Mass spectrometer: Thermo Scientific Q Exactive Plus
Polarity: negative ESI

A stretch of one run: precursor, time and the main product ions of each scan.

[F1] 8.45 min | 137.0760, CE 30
MZ, height
93.0345, 10000
94.0378, 242

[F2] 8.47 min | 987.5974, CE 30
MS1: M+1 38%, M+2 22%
MZ, height
76.9921, 8013
85.8640, 7837
89.1016, 7861
145.9518, 8091
186.0658, 7915
519.4824, 8765
831.9647, 10000

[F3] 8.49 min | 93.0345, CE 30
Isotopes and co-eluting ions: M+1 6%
MZ, height
65.0398, 223
93.0345, 10000

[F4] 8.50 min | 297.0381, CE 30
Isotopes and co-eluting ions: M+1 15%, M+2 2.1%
MZ, height
93.0345, 1644
137.0243, 10000
138.0278, 330
297.0382, 648

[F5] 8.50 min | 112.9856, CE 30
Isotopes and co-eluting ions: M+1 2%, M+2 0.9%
MZ, height
70.7840, 10000
72.6844, 7251
82.9735, 7324

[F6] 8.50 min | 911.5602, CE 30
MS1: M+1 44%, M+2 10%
MZ, height
66.0608, 388
72.9931, 818
101.0243, 705
270.8271, 445
799.6043, 539
911.5592, 10000

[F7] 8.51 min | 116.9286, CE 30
MZ, height
61.9913, 10000
64.5725, 9448

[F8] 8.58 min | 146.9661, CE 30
MZ, height
50.0740, 212
61.9884, 10000
70.9716, 214
87.9253, 773
90.9337, 241
102.9489, 1539

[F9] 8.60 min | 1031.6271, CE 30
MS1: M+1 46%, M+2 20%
MZ, height
97.4391, 10000
223.1228, 1666
588.0914, 1211

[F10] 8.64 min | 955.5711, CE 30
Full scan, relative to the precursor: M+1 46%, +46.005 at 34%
MZ, height
72.9930, 876
101.0244, 911
105.0559, 547
185.2263, 334
196.1714, 286
223.8732, 288
260.2376, 312
283.3378, 295
399.8318, 325
592.8466, 374
604.4986, 285
648.8062, 293
955.5705, 10000

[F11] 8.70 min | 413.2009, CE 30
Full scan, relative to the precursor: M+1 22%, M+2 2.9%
MZ, height
96.9601, 3423
111.0199, 104
336.6986, 74
368.8734, 78
413.2006, 10000

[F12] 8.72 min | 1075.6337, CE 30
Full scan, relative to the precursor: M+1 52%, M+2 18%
MZ, height
213.2708, 7734
272.1389, 8374
280.1450, 8804
397.3929, 7881
568.9412, 8071
582.7368, 8252
618.5656, 10000
771.9981, 8516
783.8591, 9634
789.5613, 7783
822.9312, 8672
999.2924, 9053

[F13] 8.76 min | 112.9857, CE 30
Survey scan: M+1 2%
MZ, height
81.6408, 8882
89.6311, 10000
98.6857, 8730
110.7667, 9204

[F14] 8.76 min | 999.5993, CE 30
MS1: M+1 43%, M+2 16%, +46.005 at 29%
MZ, height
72.9931, 411
101.0244, 771
105.0555, 398
111.0600, 433
111.0670, 533
165.8016, 224
174.9571, 227
210.1599, 245
211.1790, 272
293.1163, 243
506.9841, 240
576.3961, 274
580.8138, 244
772.7251, 336
901.9622, 268
999.5996, 10000

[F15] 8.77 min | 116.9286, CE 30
MZ, height
69.5102, 10000
81.4947, 4412
114.4384, 4163

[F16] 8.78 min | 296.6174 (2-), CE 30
MZ, height
60.8897, 106
65.4754, 85
66.1607, 88
71.0078, 105
96.9599, 2446
124.0071, 102
140.9341, 91
145.4821, 117
253.1331, 205
296.6169, 10000
364.3495, 101
374.9021, 105
399.1733, 137
496.2732, 1060
497.2744, 267
535.2479, 103

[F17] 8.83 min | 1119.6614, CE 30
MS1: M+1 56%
MZ, height
242.8065, 8438
272.9665, 8418
273.8643, 8677
321.1664, 9189
499.5690, 9424
772.4578, 9771
924.2651, 8589
927.1671, 10000

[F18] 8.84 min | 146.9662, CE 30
MZ, height
61.9884, 10000
87.9251, 467
102.9486, 1096
123.9464, 323

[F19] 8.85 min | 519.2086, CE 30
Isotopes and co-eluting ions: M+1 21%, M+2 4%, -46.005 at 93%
MZ, height
99.1296, 8589
204.0367, 8198
429.0232, 9609
503.6666, 10000

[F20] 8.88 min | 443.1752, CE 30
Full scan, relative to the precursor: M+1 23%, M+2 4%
MZ, height
68.0291, 227
68.0330, 709
71.9751, 121
96.9600, 5483
121.0294, 1450
209.0463, 776
253.0727, 254
341.1226, 246
432.7125, 158
443.1741, 10000

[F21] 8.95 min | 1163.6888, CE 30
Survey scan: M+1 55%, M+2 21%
MZ, height
315.9504, 7554
510.3334, 8354
619.6551, 9053
760.5881, 7769
771.9058, 10000
1113.6476, 9204

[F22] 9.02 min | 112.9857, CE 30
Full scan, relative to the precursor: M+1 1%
MZ, height
50.4850, 8164
54.6143, 7939
58.3212, 7568
59.8697, 10000
73.2883, 7505
76.7887, 6753
81.4655, 7100
95.0908, 8730
97.4397, 8589
104.3976, 8115

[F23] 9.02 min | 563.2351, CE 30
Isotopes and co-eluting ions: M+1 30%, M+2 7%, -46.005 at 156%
MZ, height
139.0890, 8294
166.1772, 10000
212.9564, 9133
225.8846, 9362

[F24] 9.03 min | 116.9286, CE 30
MZ, height
54.1484, 7681
57.3567, 8789
65.7820, 8823
76.4356, 8276
88.8373, 10000
92.1382, 7710
98.3641, 9683
99.3127, 8350
108.4141, 7871

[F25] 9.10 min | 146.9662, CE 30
MZ, height
58.9591, 294
61.9883, 10000
87.9252, 648
90.9342, 221
102.9489, 1351
123.9472, 258

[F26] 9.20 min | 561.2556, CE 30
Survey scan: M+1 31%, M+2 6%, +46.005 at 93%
MZ, height
59.0137, 464
61.0294, 269
105.0555, 540
121.0294, 10000
122.0325, 372
561.2554, 7471

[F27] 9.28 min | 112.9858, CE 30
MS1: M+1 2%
MZ, height
58.9882, 9854
66.2967, 10000
77.0273, 9478

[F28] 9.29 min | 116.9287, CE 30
MZ, height
70.0987, 7983
78.7467, 10000

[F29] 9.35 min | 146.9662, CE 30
MZ, height
61.9884, 10000
87.9255, 616
90.9334, 283
102.9489, 1654
123.9463, 321

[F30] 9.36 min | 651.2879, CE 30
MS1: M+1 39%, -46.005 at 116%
MZ, height
57.9680, 6860
80.4973, 7437
97.4385, 10000
155.6092, 8188
232.0730, 7197
267.3118, 7080
